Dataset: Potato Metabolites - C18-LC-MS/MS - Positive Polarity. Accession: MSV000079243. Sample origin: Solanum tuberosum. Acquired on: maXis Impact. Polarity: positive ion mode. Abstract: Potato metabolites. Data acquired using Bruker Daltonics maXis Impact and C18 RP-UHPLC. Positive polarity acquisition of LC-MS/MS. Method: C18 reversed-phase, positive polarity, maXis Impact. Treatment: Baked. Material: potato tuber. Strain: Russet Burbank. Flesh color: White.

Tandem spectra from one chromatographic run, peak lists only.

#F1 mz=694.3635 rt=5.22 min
694.3632 96 / 612.3373 5 / 531.3232 4 / 493.7759 6 / 493.2717 10 / 458.2348 4 / 457.7344 6 / 457.2338 3 / 294.1922 6 / 293.1880 24
223.1174 12 / 222.1148 100 / 221.1306 3 / 165.0563 5 / 123.0450 3

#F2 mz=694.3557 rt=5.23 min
694.3541 81 / 685.8436 3 / 612.3322 4 / 531.3156 4 / 493.7674 4 / 493.2664 8 / 458.2295 3 / 457.7305 6 / 294.1878 6 / 293.1853 26
223.1153 10 / 222.1121 100 / 165.0533 6 / 123.0440 5

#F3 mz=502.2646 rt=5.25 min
415.2267 17 / 339.1348 16 / 318.1866 18 / 298.1721 26 / 280.1646 19 / 238.1222 16 / 215.1337 18 / 211.1442 39 / 205.0970 20 / 201.1200 17
193.1135 17 / 188.0712 39 / 185.0909 70 / 183.1478 78 / 173.1269 32 / 169.1316 21 / 166.0875 18 / 159.0893 22 / 157.1362 20 / 157.0969 100
155.1161 16 / 146.0609 17 / 136.0748 32 / 129.1005 64 / 128.0731 17 / 120.0786 40 / 110.0701 18 / 86.0978 19

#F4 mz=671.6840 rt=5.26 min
474.2898 6 / 473.2862 27 / 472.2842 100 / 454.2730 6 / 425.2365 14 / 375.1485 12 / 329.1420 6 / 310.2114 5 / 277.2137 6 / 274.1014 30
254.1605 9 / 246.1048 5 / 242.1107 5 / 237.1312 6 / 229.1166 6 / 213.1580 5 / 203.0648 41 / 201.1211 6 / 197.1281 16 / 187.1082 6
175.0709 14 / 173.1292 6 / 173.0894 7 / 169.1318 30 / 157.0599 13 / 136.0760 10 / 129.1006 12 / 86.0950 5

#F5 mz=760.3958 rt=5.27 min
758.4152 46 / 758.0612 27 / 757.7298 32 / 757.3981 28 / 754.3887 27 / 679.9223 20 / 448.2174 28 / 446.7286 31 / 400.2176 21 / 325.1277 28
316.1736 23 / 279.0931 25 / 229.1158 36 / 213.0832 20 / 211.1081 20 / 202.1250 24 / 201.1212 100 / 199.1102 20 / 186.1252 21 / 183.1100 45
169.1335 31 / 169.0941 39 / 137.0781 27 / 136.0746 83 / 130.0853 20 / 129.1001 43 / 120.0800 23 / 110.0710 23

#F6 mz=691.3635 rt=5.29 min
560.2693 11 / 542.2587 29 / 461.2018 24 / 444.1939 16 / 443.1908 61 / 426.1828 11 / 425.1810 40 / 360.1547 32 / 342.1440 19 / 332.2148 11
332.1609 8 / 330.1610 9 / 314.1487 20 / 293.1824 14 / 282.1779 14 / 262.0911 11 / 261.0879 100 / 243.0780 11 / 234.0966 11 / 233.0931 91
231.1685 17 / 222.1103 54 / 215.0824 8 / 201.1212 78 / 185.0903 28 / 183.1113 34 / 173.1263 65 / 167.0800 10

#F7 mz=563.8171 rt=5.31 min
555.3488 8 / 469.1954 7 / 412.2859 6 / 400.1743 7 / 384.2908 6 / 372.1810 10 / 299.0923 7 / 287.0944 22 / 271.2100 10 / 269.1796 6
242.0733 10 / 230.0730 10 / 229.1494 6 / 216.0943 6 / 201.1205 20 / 186.1199 6 / 183.1483 7 / 174.1291 12 / 173.1255 100 / 143.1147 8
136.0721 10 / 129.0999 35 / 128.1036 9 / 120.0788 12 / 116.0686 49 / 87.0539 8 / 86.0952 12 / 84.0806 6

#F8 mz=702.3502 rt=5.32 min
649.3535 14 / 588.3171 28 / 587.8167 30 / 555.2306 16 / 502.2920 16 / 491.2507 13 / 453.1513 10 / 344.1542 10 / 327.1672 18 / 327.1222 27
326.1652 100 / 310.0969 12 / 298.1354 13 / 276.1645 10 / 246.1407 17 / 230.0730 95 / 229.1135 13 / 213.0471 17 / 211.1401 24 / 202.0786 18
201.1211 15 / 185.0528 24 / 184.1503 10 / 183.1452 56 / 147.0734 44 / 143.0432 11 / 130.0475 16 / 129.0992 56

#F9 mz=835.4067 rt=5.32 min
835.4048 61 / 763.8527 23 / 763.3528 32 / 734.8500 22 / 704.3143 27 / 559.3000 27 / 547.2770 30 / 519.2318 32 / 428.2068 27 / 390.1946 36
372.1852 31 / 348.1836 23 / 347.1635 31 / 300.1483 25 / 297.1171 23 / 277.1164 56 / 276.1298 80 / 261.1509 22 / 260.1595 24 / 249.1187 48
243.1311 59 / 201.1199 79 / 186.0852 35 / 175.1152 31 / 173.1246 100 / 165.0990 46 / 129.1012 45 / 120.0791 60

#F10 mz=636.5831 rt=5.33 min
538.2880 6 / 472.1928 10 / 454.1862 9 / 425.2263 6 / 397.2253 14 / 396.7245 40 / 396.2229 100 / 388.2141 5 / 387.7104 9 / 371.1488 6
323.0866 6 / 300.1122 14 / 282.1017 5 / 254.1544 6 / 237.1306 6 / 215.1010 5 / 203.0627 7 / 199.1044 5 / 197.1243 10 / 187.1053 6
186.1211 5 / 185.0914 8 / 183.1470 6 / 175.1158 10 / 169.1312 12 / 157.0947 5 / 136.0730 9 / 129.0991 19

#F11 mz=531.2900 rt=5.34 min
500.2622 56 / 472.2709 27 / 390.1259 48 / 372.1689 35 / 372.1123 26 / 371.2194 28 / 353.2129 46 / 259.0886 53 / 243.1327 42 / 241.0767 33
231.1670 47 / 231.0979 28 / 215.1281 33 / 214.1859 31 / 201.1204 48 / 197.1616 37 / 185.1254 34 / 183.1095 31 / 173.1250 73 / 159.0887 34
136.0720 32 / 132.0982 82 / 129.0996 100 / 120.0788 29 / 110.0681 32 / 104.0524 43 / 86.0951 75 / 84.0798 62

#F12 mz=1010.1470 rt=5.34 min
1010.1438 91 / 1006.3917 10 / 1005.6553 17 / 1005.3912 9 / 991.3882 16 / 966.1450 10 / 959.8679 14 / 959.6260 10 / 492.2370 10 / 435.2142 12
325.1245 11 / 324.1234 67 / 318.1407 10 / 306.1136 28 / 261.1163 11 / 233.1228 11 / 210.1037 15 / 209.0992 60 / 204.0867 12 / 181.1058 40
175.1024 22 / 160.0909 13 / 159.0876 39 / 155.0790 15 / 130.0617 22 / 129.1014 13 / 120.0777 14 / 110.0693 100

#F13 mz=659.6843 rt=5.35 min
556.2860 20 / 529.2690 28 / 430.1986 47 / 402.2023 18 / 382.1707 18 / 316.1557 20 / 310.2089 21 / 262.1153 23 / 254.1477 20 / 251.1489 26
242.1482 22 / 240.1315 19 / 227.1001 21 / 212.1403 24 / 211.1390 100 / 203.1328 22 / 197.1238 28 / 191.1145 23 / 186.1192 39 / 183.1464 62
175.0884 19 / 169.1308 37 / 169.0924 68 / 141.0989 38 / 136.0720 32 / 129.0983 47 / 120.0797 46 / 110.0679 24

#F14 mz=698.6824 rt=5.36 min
696.3515 39 / 695.3501 34 / 634.3565 32 / 633.3590 58 / 327.1957 23 / 327.1707 23 / 293.1732 24 / 245.1252 25 / 231.0933 22 / 228.1283 26
226.1482 24 / 222.1071 65 / 217.1354 47 / 203.0589 22 / 201.1239 22 / 197.1257 27 / 183.1483 50 / 175.1206 22 / 172.1078 32 / 169.1282 34
169.0956 31 / 159.0877 41 / 157.1273 26 / 136.0744 30 / 130.0486 56 / 129.0996 100 / 120.0781 41 / 110.0686 38

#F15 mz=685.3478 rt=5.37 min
504.2773 6 / 459.2552 5 / 392.1973 7 / 391.1938 33 / 346.1721 8 / 341.2169 4 / 295.1625 4 / 279.1137 14 / 278.1108 100 / 271.1733 4
261.0852 11 / 250.1171 12 / 233.0899 15 / 228.1318 4 / 227.1741 8 / 200.1371 5 / 199.1778 10 / 191.0812 3 / 182.0772 4 / 147.0746 5
137.0781 4 / 136.0743 37

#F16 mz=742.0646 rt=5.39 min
742.0612 17 / 704.7039 4 / 704.3676 6 / 704.0342 5 / 474.2897 5 / 473.2876 28 / 472.2849 100 / 472.2004 7 / 455.2599 4 / 454.1898 7
425.2369 11 / 371.1535 9 / 310.2103 4 / 300.1170 12 / 298.1739 3 / 282.1066 4 / 274.1008 6 / 254.1592 8 / 237.1330 6 / 211.1432 5
203.0650 5 / 197.1272 10 / 186.1225 6 / 185.0930 5 / 183.1474 8 / 169.1324 8 / 157.0958 6 / 129.1012 7

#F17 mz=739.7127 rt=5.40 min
704.7039 4 / 704.3699 7 / 704.0342 5 / 585.2810 5 / 474.2892 5 / 473.2870 23 / 472.2841 100 / 472.1985 8 / 454.1901 7 / 425.2371 10
371.1525 10 / 300.1174 11 / 298.1753 5 / 282.1069 5 / 274.0997 7 / 254.1582 7 / 237.1317 6 / 233.1466 4 / 211.1416 8 / 203.0658 5
197.1261 8 / 186.1220 6 / 185.0915 8 / 183.1477 7 / 169.1324 8 / 157.0965 4 / 129.1010 12 / 86.0965 4

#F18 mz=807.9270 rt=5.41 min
807.9175 14 / 793.5002 16 / 435.2213 18 / 421.1755 21 / 324.1296 45 / 306.1182 34 / 270.1451 36 / 261.1185 16 / 260.1541 14 / 244.0928 17
233.1264 19 / 212.1046 15 / 211.1440 14 / 211.0933 18 / 209.1020 44 / 201.1217 19 / 183.1470 18 / 181.1071 44 / 160.0948 22 / 159.0905 100
155.0806 24 / 147.0723 17 / 136.0734 37 / 130.0631 23 / 129.1022 37 / 120.0800 49 / 111.0732 18 / 110.0713 70

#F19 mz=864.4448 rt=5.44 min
862.4645 49 / 860.5431 36 / 799.3932 27 / 758.8670 23 / 758.3667 31 / 702.3327 44 / 701.8263 45 / 660.3121 21 / 564.2153 21 / 563.2136 100
475.2482 23 / 377.1514 30 / 326.1650 43 / 315.1606 23 / 277.1551 35 / 227.1011 41 / 221.1006 27 / 213.1591 78 / 213.0810 23 / 199.1037 32
185.1626 38 / 175.1075 22 / 173.1262 21 / 159.0923 37 / 136.0752 44 / 129.1001 53 / 120.0836 44 / 110.0692 59

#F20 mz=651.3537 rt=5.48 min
535.2902 43 / 500.7570 37 / 492.2358 35 / 452.7330 38 / 452.2381 44 / 315.1831 37 / 222.1148 55 / 219.1446 37 / 211.1451 35 / 207.1155 40
201.1181 37 / 199.1078 43 / 195.0732 40 / 189.1199 40 / 183.1469 63 / 175.0870 40 / 173.1248 52 / 171.1080 39 / 170.0529 36 / 159.0887 54
147.0747 48 / 136.0737 88 / 135.0943 36 / 129.0996 100 / 120.0788 58 / 116.0717 36 / 101.0724 37 / 86.0945 69

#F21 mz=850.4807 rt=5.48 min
850.4814 100 / 767.0557 3 / 760.8895 3 / 729.3814 2 / 666.3486 3 / 621.9572 2 / 538.3125 3 / 369.1823 2 / 366.1644 2 / 357.1297 3
324.1405 2 / 288.1130 2 / 264.1011 2 / 258.1019 3 / 249.0931 3 / 221.0994 3 / 213.0931 2 / 195.1043 3 / 187.1054 4 / 185.1225 4
169.1332 3 / 167.0804 3 / 160.0924 2 / 159.0887 3 / 136.0714 2 / 129.1013 8 / 120.0816 4 / 102.0509 2

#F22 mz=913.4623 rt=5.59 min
913.4565 75 / 911.8136 22 / 783.3725 46 / 782.3647 68 / 765.3397 49 / 684.3084 24 / 683.2979 56 / 670.3801 24 / 669.3010 24 / 666.2720 22
556.3364 100 / 551.2369 23 / 539.2786 28 / 455.1845 29 / 440.2178 42 / 438.1617 34 / 425.2412 31 / 424.1875 26 / 397.2415 22 / 369.1408 22
359.1373 23 / 358.1324 50 / 341.1059 27 / 326.1708 49 / 323.0981 22 / 244.0932 69 / 159.0928 27 / 129.1050 25

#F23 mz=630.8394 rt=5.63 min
570.3158 41 / 554.2885 18 / 485.2371 21 / 456.2740 26 / 448.2432 27 / 440.2072 27 / 358.1659 17 / 341.1418 21 / 326.1675 58 / 313.1483 24
254.1177 18 / 253.1155 100 / 244.1284 21 / 230.0744 29 / 213.1566 28 / 211.1418 16 / 207.1092 31 / 201.1202 53 / 197.1592 16 / 185.1626 67
183.1461 40 / 167.0902 22 / 166.0842 95 / 129.1013 68 / 127.0857 18 / 120.0793 76 / 86.0965 43 / 84.0789 21

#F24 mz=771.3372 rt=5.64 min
771.3346 19 / 550.2173 9 / 422.1763 10 / 412.1936 9 / 405.1565 10 / 396.1706 21 / 395.1663 69 / 361.1531 21 / 360.1513 95 / 359.1670 16
342.1424 13 / 316.1614 36 / 314.1461 63 / 287.1366 12 / 217.0948 12 / 215.0790 52 / 209.0884 30 / 205.0922 14 / 204.1105 31 / 188.0668 12
187.0846 26 / 181.0949 20 / 171.0893 46 / 170.0582 29 / 169.0733 14 / 160.0927 11 / 159.0898 100 / 145.0747 9

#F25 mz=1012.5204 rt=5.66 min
1012.5172 100 / 1010.4464 17 / 883.4363 9 / 882.4304 27 / 881.4280 45 / 865.4025 9 / 864.4031 13 / 783.3652 17 / 782.3586 37 / 765.3359 11
764.3543 9 / 668.3289 10 / 667.3329 20 / 650.3011 12 / 557.3314 31 / 556.3286 69 / 554.2499 13 / 458.1987 10 / 457.1992 32 / 440.2107 14
426.2364 9 / 425.2346 26 / 412.1787 9 / 343.1578 11 / 327.1682 11 / 326.1685 46 / 244.0925 13 / 214.1175 18

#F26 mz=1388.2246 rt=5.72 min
1388.2223 100 / 1381.8938 13 / 1380.2659 10 / 1363.5442 14 / 1363.3754 11 / 1363.2206 13 / 1330.5222 12 / 1281.5283 13 / 565.2359 17 / 564.2214 34
563.2170 68 / 448.1940 28 / 436.2201 11 / 435.2258 20 / 420.2017 12 / 418.2221 13 / 417.2196 12 / 378.1490 14 / 377.1545 80 / 349.1583 17
324.1285 13 / 261.1191 13 / 235.1080 10 / 204.0795 13 / 181.1106 10 / 159.0932 15 / 130.0638 13 / 110.0709 38

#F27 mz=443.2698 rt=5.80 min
400.3474 4 / 399.3450 23 / 398.3418 100

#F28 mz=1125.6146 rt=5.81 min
1125.6145 100 / 996.5231 8 / 995.5224 27 / 994.5210 43 / 977.4900 13 / 896.4597 13 / 895.4506 23 / 878.4273 8 / 868.4996 14 / 780.4266 12
667.3396 10 / 571.2898 9 / 570.2880 29 / 557.3356 18 / 556.3330 82 / 553.2572 12 / 539.2835 10 / 538.3248 10 / 525.2650 10 / 456.2450 10
440.2111 10 / 428.2431 10 / 425.2382 18 / 358.1368 19 / 327.1988 9 / 326.1712 26 / 314.1385 11 / 244.0907 16

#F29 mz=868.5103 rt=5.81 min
868.5111 100 / 868.4160 1

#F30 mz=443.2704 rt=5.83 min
400.3510 5 / 399.3444 29 / 398.3417 100 / 129.0544 4 / 98.0989 4 / 85.0281 5

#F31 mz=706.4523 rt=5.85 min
706.4514 100 / 263.1379 1

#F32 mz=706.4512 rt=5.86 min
706.4511 100 / 263.1356 1 / 217.1318 1 / 142.0829 1 / 129.1019 1 / 120.0791 1

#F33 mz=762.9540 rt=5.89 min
688.3976 13 / 641.3640 14 / 640.8619 18 / 632.3572 18 / 631.8578 26 / 600.2970 12 / 572.3015 12 / 554.8179 12 / 515.3248 19 / 514.3232 48
496.3109 12 / 487.2153 16 / 469.2028 16 / 412.2919 17 / 383.2272 18 / 365.2178 19 / 337.2212 12 / 270.1448 62 / 253.1377 15 / 252.1340 100
245.1865 35 / 215.1387 29 / 201.1232 21 / 187.1444 45 / 173.1285 75 / 169.0974 44 / 141.1024 15 / 86.0966 39

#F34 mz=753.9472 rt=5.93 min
679.3942 20 / 631.8519 26 / 623.3544 20 / 622.8547 21 / 582.2828 23 / 554.2980 19 / 514.3253 43 / 451.1949 25 / 426.7414 20 / 412.2922 29
383.2300 25 / 365.2146 21 / 271.1492 20 / 270.1454 52 / 253.1342 22 / 252.1346 100 / 245.1885 28 / 226.1180 21 / 215.1348 31 / 201.1208 22
187.1428 80 / 173.1280 43 / 170.1020 20 / 169.0973 54 / 136.0740 19 / 129.1011 22 / 120.0793 24 / 86.0941 22

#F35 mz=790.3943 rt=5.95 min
790.3907 42 / 708.3515 21 / 707.8540 24 / 693.8563 15 / 658.8246 14 / 658.3198 16 / 644.3196 12 / 640.2571 12 / 584.7844 12 / 568.2357 13
541.1937 18 / 528.2413 16 / 510.2782 17 / 509.2754 56 / 344.1962 46 / 338.1813 28 / 279.0986 15 / 265.1550 35 / 253.0931 21 / 251.1029 36
246.1311 19 / 245.1289 100 / 219.1486 14 / 218.1358 13 / 217.1339 69 / 173.1287 29 / 120.0802 21 / 110.0717 27

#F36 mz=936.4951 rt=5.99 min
936.4943 100 / 934.1722 2 / 933.7602 3 / 933.5261 3 / 933.0238 5 / 932.5146 11 / 932.0219 4 / 896.5333 5 / 895.5225 17 / 894.5172 52
893.5034 5 / 892.5060 14 / 834.5008 5 / 734.4460 2 / 398.3386 5 / 380.3299 9 / 335.1297 4 / 328.1818 3 / 301.2137 2 / 227.0989 2
189.0757 10 / 187.0686 2 / 186.0813 3 / 138.0535 3 / 129.0562 4 / 99.0473 3 / 86.0964 3 / 84.0516 2

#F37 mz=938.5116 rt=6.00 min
938.5135 100 / 936.4952 1 / 896.5225 1 / 895.5219 3 / 894.5194 5 / 398.3411 1 / 380.3301 1 / 189.0762 1

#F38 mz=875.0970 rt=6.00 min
868.4240 40 / 867.9283 28 / 818.8958 61 / 818.3961 39 / 762.8523 25 / 762.3533 33 / 761.8470 45 / 753.3543 24 / 724.3489 34 / 723.8456 29
704.3093 40 / 696.8286 31 / 696.3281 64 / 639.3150 36 / 591.2267 35 / 444.1712 35 / 412.2615 33 / 388.1351 50 / 341.2285 34 / 315.1286 30
277.1030 36 / 259.0926 100 / 241.0818 67 / 186.0882 58 / 185.1266 25 / 148.0607 60 / 136.0753 24 / 86.0959 30

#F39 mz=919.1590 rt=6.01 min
919.1580 100 / 913.7832 20 / 913.1447 23 / 886.1449 24 / 881.4623 20 / 872.4679 23 / 805.4155 22 / 769.7458 20 / 326.1815 17 / 325.1089 20
300.1534 23 / 286.1386 18 / 251.1992 24 / 243.1312 17 / 227.1162 17 / 215.1134 17 / 212.1544 23 / 211.1437 20 / 205.1982 21 / 187.0688 20
186.1017 19 / 183.1479 38 / 171.1174 20 / 163.0588 37 / 155.1170 18 / 145.0500 20 / 129.1021 23 / 127.0391 18

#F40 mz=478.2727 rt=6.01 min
458.7576 3 / 426.3385 4 / 400.3477 7 / 399.3434 33 / 398.3411 100 / 380.3313 7 / 233.0633 4 / 215.0583 3 / 189.0760 3 / 129.0550 18
111.0440 12 / 98.0961 4 / 85.0285 7

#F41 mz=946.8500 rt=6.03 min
946.8515 100 / 943.5103 8 / 942.5236 9 / 941.1844 9 / 937.5186 5 / 934.5174 6 / 858.4185 5 / 836.9674 7 / 836.4642 5 / 835.9646 9
826.9571 5 / 813.9496 6 / 785.4352 5 / 750.4171 7 / 749.9242 10 / 600.3650 7 / 543.2892 5 / 425.2424 14 / 310.2118 6 / 300.1179 5
201.1214 5 / 197.1269 12 / 186.1264 6 / 173.1250 5 / 171.1189 5 / 169.1332 12 / 129.1029 10 / 84.0839 7

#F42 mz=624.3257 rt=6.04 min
622.0284 100 / 558.0157 5 / 541.0101 3 / 540.0049 19 / 477.9880 7 / 475.9942 3 / 455.9861 4 / 393.9694 5 / 344.1943 4 / 245.1289 4
218.1466 4 / 217.1328 3 / 173.1281 5 / 129.1007 4 / 120.0805 4

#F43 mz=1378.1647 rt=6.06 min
1378.1633 100 / 1369.6584 20 / 1319.1279 21 / 1285.5887 18 / 1262.5956 18 / 1262.0916 30 / 947.5272 21 / 946.5108 32 / 834.4331 41 / 833.4348 65
776.4232 18 / 758.2844 21 / 715.3702 20 / 696.3669 32 / 619.3366 26 / 618.3477 50 / 601.2864 25 / 583.2903 28 / 565.2756 21 / 481.2744 28
460.2693 20 / 442.2691 29 / 431.1823 22 / 401.3391 18 / 386.2014 20 / 284.1911 18 / 228.1339 31 / 120.0809 18

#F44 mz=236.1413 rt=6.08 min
195.9221 4 / 144.0902 3 / 143.1245 11 / 142.1229 100 / 138.0477 10 / 136.0516 35 / 124.1127 14 / 123.1149 3 / 120.0557 3 / 107.0846 3
101.9539 4 / 98.9745 4 / 92.0614 4 / 79.0565 3

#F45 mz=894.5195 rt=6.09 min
894.5188 100 / 891.9372 6 / 798.7772 4 / 796.4061 5 / 661.8236 5 / 659.8674 7 / 659.3599 7 / 371.1939 4 / 357.1761 7 / 286.1447 6
282.1812 4 / 245.1281 5 / 243.1325 4 / 201.1249 5 / 175.0716 4 / 173.1313 5 / 171.1096 5 / 169.0991 5 / 159.0932 6 / 159.0713 4
143.0840 4 / 138.0574 5 / 136.0760 5 / 120.0805 11 / 116.0701 5 / 86.0970 6 / 84.0450 5 / 82.0654 4

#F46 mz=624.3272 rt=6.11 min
622.0284 100 / 558.0162 7 / 541.0025 3 / 540.0051 15 / 477.9896 7 / 475.9923 4 / 455.9836 4 / 415.9715 3 / 413.9756 5 / 393.9709 5
289.9437 4

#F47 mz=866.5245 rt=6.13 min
866.5242 100 / 634.3094 2 / 541.8404 2 / 514.3248 4 / 509.2729 6 / 383.2265 3 / 365.2146 2 / 344.1978 5 / 270.1457 4 / 265.1592 3
252.1333 4 / 246.1317 3 / 245.1874 4 / 245.1248 7 / 244.1285 2 / 217.1326 5 / 215.1358 3 / 213.1575 4 / 187.1438 4 / 185.1634 2
166.0857 3 / 150.0580 2 / 136.0732 3 / 129.1024 3 / 120.0825 2 / 115.0874 2 / 102.0534 2 / 86.0974 3

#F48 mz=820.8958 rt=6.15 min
790.8765 40 / 704.3052 40 / 613.3136 39 / 567.2666 46 / 472.1987 39 / 444.1676 36 / 438.1516 42 / 387.1438 42 / 371.1385 50 / 353.6937 36
344.2004 37 / 311.2150 46 / 282.0772 39 / 277.1675 39 / 259.0925 44 / 249.1589 61 / 245.1273 36 / 241.0801 45 / 235.0964 65 / 195.0786 58
183.1497 80 / 169.1309 45 / 167.0802 41 / 166.0845 72 / 157.1335 73 / 136.0779 100 / 129.1029 64 / 117.1067 42

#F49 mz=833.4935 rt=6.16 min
728.3976 24 / 703.9271 52 / 703.4210 46 / 656.4016 25 / 655.4075 22 / 647.8863 24 / 647.3809 50 / 646.8834 66 / 590.8379 37 / 590.3361 49
580.3856 25 / 576.3468 35 / 555.3289 23 / 554.8255 24 / 395.2597 47 / 367.2634 33 / 282.1838 56 / 262.1545 26 / 261.1446 100 / 227.1768 31
217.1317 30 / 199.1804 44 / 173.1276 50 / 169.0955 46 / 148.0621 26 / 130.0574 23 / 129.1035 29 / 120.0788 22

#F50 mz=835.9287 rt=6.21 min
753.3939 10 / 752.8878 9 / 703.3465 9 / 630.3147 10 / 629.8181 12 / 573.2732 8 / 559.2801 9 / 529.2560 9 / 510.2784 27 / 509.2751 75
504.2781 8 / 345.1996 12 / 344.1961 50 / 316.2007 12 / 282.1812 17 / 266.1598 10 / 265.1539 42 / 247.1424 12 / 246.1316 17 / 245.1283 100
219.1480 11 / 218.1366 12 / 217.1337 77 / 201.1238 28 / 183.1116 16 / 173.1290 21 / 166.0862 20 / 120.0803 14

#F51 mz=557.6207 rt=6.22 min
510.7491 18 / 502.2339 18 / 488.2067 16 / 481.7541 18 / 412.1741 16 / 299.1967 16 / 282.1813 16 / 276.0255 18 / 272.1218 16 / 245.1256 24
240.1437 16 / 237.1333 16 / 217.1331 42 / 202.0880 18 / 201.1208 42 / 185.1709 18 / 184.1126 32 / 183.1158 25 / 174.1292 16 / 173.1279 42
166.0880 45 / 138.0913 26 / 131.0479 21 / 129.1004 22 / 121.0850 16 / 120.0806 100 / 103.0530 22 / 102.0561 19
